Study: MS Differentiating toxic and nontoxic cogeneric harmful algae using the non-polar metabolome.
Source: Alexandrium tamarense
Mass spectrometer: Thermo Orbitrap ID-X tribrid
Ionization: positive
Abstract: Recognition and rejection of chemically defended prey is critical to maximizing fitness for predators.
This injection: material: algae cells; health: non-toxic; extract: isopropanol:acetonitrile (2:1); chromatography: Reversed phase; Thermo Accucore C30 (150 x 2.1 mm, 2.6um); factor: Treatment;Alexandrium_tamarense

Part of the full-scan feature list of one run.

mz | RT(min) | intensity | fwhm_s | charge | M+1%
977.600 | 5.25 | 8.5e5 | 4 | 1 | 50
928.664 | 5.25 | 8.1e5 | 3 | 1 | 69
794.591 | 5.25 | 7.2e5 | 5 | 1 | 48
629.454 | 5.25 | 6.9e5 | 4 | 1 | 42
681.468 | 5.25 | 5.6e5 | 4 | 1 | 42
1068.669 | 5.25 | 5.0e5 | 4 | 1 | 95
1199.016 | 5.25 | 4.0e5 | 3 | 1 | 65
591.498 | 5.26 | 2.5e6 | 4 | 1 | 49
573.488 | 5.26 | 2.1e6 | 4 | 1 | 35
993.595 | 5.26 | 5.0e5 | 5 | 1 | 56
1010.708 | 5.26 | 4.4e5 | 3 | 1 | 65
864.635 | 5.27 | 5.6e5 | 6 | 1 | 61
949.569 | 5.27 | 5.4e5 | 6 | - | -
522.597 | 5.27 | 5.1e5 | 6 | - | -
335.258 | 5.27 | 4.9e5 | 4 | 1 | 34
1815.212 | 5.28 | 7.3e5 | 4 | 1 | 129
1522.011 | 5.29 | 3.5e6 | 4 | 1 | 124
1500.029 | 5.29 | 1.6e6 | 4 | 1 | 108
1545.087 | 5.29 | 1.1e6 | 3 | 1 | 106
313.274 | 5.29 | 6.4e5 | 4 | 1 | 19
982.627 | 5.29 | 6.0e5 | 6 | 1 | 63
792.575 | 5.29 | 6.0e5 | 6 | 1 | 76
1013.659 | 5.29 | 5.0e5 | 6 | 1 | 41
934.520 | 5.29 | 4.6e5 | 6 | 1 | 38
1587.134 | 5.29 | 4.0e5 | 3 | 1 | 86
1482.019 | 5.30 | 6.3e5 | 3 | 1 | 140
967.685 | 5.30 | 6.2e5 | 21 | 1 | 32
898.656 | 5.30 | 5.7e5 | 9 | 1 | 58
951.690 | 5.30 | 5.0e5 | 10 | 1 | 39
173.448 | 5.30 | 4.3e5 | 8 | - | -
894.529 | 5.31 | 1.6e6 | 5 | 1 | 31
1088.834 | 5.31 | 8.1e5 | 4 | 1 | 61
635.544 | 5.31 | 4.0e5 | 2 | - | -
954.595 | 5.32 | 1.5e6 | 7 | 1 | 68
1840.050 | 5.32 | 1.0e6 | 4 | 1 | 167
928.724 | 5.32 | 6.8e5 | 7 | 1 | 62
887.569 | 5.32 | 6.6e5 | 6 | 1 | 76
1920.192 | 5.32 | 5.4e5 | 4 | 1 | 69
1055.656 | 5.32 | 5.0e5 | 4 | 1 | 71
1142.823 | 5.32 | 4.6e5 | 6 | 1 | 96
1041.640 | 5.32 | 4.1e5 | 5 | - | -
532.439 | 5.33 | 8.4e5 | 5 | 1 | 41
634.541 | 5.33 | 8.3e5 | 6 | 1 | 45
950.687 | 5.33 | 8.1e5 | 10 | - | -
966.682 | 5.33 | 8.0e5 | 23 | - | -
1908.178 | 5.33 | 5.0e5 | 5 | 1 | 67
1817.060 | 5.33 | 4.4e5 | 4 | - | -
1863.126 | 5.33 | 4.3e5 | 4 | 1 | 113
515.413 | 5.33 | 4.2e5 | 4 | - | -
1727.121 | 5.34 | 8.5e5 | 4 | 1 | 149
1905.173 | 5.34 | 5.4e5 | 6 | 1 | 175
1012.664 | 5.35 | 1.0e6 | 3 | - | -
999.643 | 5.35 | 7.0e5 | 8 | - | -
760.588 | 5.35 | 6.5e5 | 6 | - | -
546.525 | 5.36 | 3.9e5 | 4 | 1 | 30
564.535 | 5.37 | 1.3e6 | 4 | 1 | 42
1572.026 | 5.37 | 1.2e6 | 4 | 1 | 125
714.521 | 5.37 | 4.7e5 | 5 | 1 | 48
1595.102 | 5.38 | 5.2e5 | 3 | 1 | 100
526.519 | 5.39 | 1.6e6 | 4 | 1 | 33
761.591 | 5.39 | 4.6e5 | 4 | 1 | 23
1834.061 | 5.39 | 4.0e5 | 4 | 1 | 131
756.635 | 5.40 | 2.8e6 | 6 | 1 | 52
679.470 | 5.40 | 4.6e5 | 7 | - | -
641.514 | 5.41 | 1.9e6 | 5 | 1 | 35
1304.003 | 5.41 | 1.6e6 | 6 | 1 | 94
313.274 | 5.41 | 1.2e6 | 6 | 1 | 21
623.503 | 5.41 | 9.1e5 | 4 | 1 | 39
685.551 | 5.41 | 4.1e5 | 3 | - | -
1026.653 | 5.42 | 3.0e6 | 5 | 1 | 73
1566.039 | 5.42 | 1.0e6 | 4 | 1 | 111
1588.021 | 5.42 | 8.7e5 | 4 | 1 | 126
881.543 | 5.42 | 5.3e5 | 4 | 1 | 52
1850.057 | 5.43 | 1.5e6 | 4 | 1 | 157
970.590 | 5.43 | 7.0e5 | 5 | 1 | 75
1611.097 | 5.43 | 4.8e5 | 4 | 1 | 126
947.514 | 5.45 | 2.4e6 | 6 | 1 | 72
909.528 | 5.45 | 4.6e5 | 3 | - | -
779.565 | 5.46 | 1.5e6 | 4 | 1 | 38
868.535 | 5.46 | 1.2e6 | 4 | 1 | 50
948.671 | 5.46 | 9.4e5 | 10 | 1 | 68
939.548 | 5.46 | 6.1e5 | 7 | 1 | 81
968.698 | 5.46 | 4.1e5 | 7 | 1 | 73
1330.018 | 5.46 | 3.8e5 | 4 | 1 | 93
923.554 | 5.47 | 9.7e5 | 4 | 1 | 66
452.483 | 5.47 | 2.0e6 | 6 | 1 | 32
689.512 | 5.47 | 1.8e6 | 5 | 1 | 51
712.588 | 5.47 | 1.3e6 | 4 | 1 | 46
976.703 | 5.47 | 4.4e5 | 6 | 1 | 77
923.517 | 5.47 | 4.1e5 | 4 | - | -
914.708 | 5.48 | 7.0e5 | 5 | 1 | 63
994.627 | 5.48 | 3.9e5 | 4 | 1 | 78
886.677 | 5.49 | 8.2e5 | 5 | 1 | 56
970.771 | 5.49 | 7.1e5 | 5 | 1 | 57
810.603 | 5.50 | 1.6e6 | 5 | 1 | 52
956.755 | 5.50 | 9.9e5 | 5 | 1 | 71
889.512 | 5.50 | 6.7e5 | 5 | 1 | 68
1082.802 | 5.50 | 5.3e5 | 5 | 1 | 75
593.457 | 5.51 | 3.3e6 | 4 | 1 | 45
492.405 | 5.51 | 7.8e5 | 12 | - | -
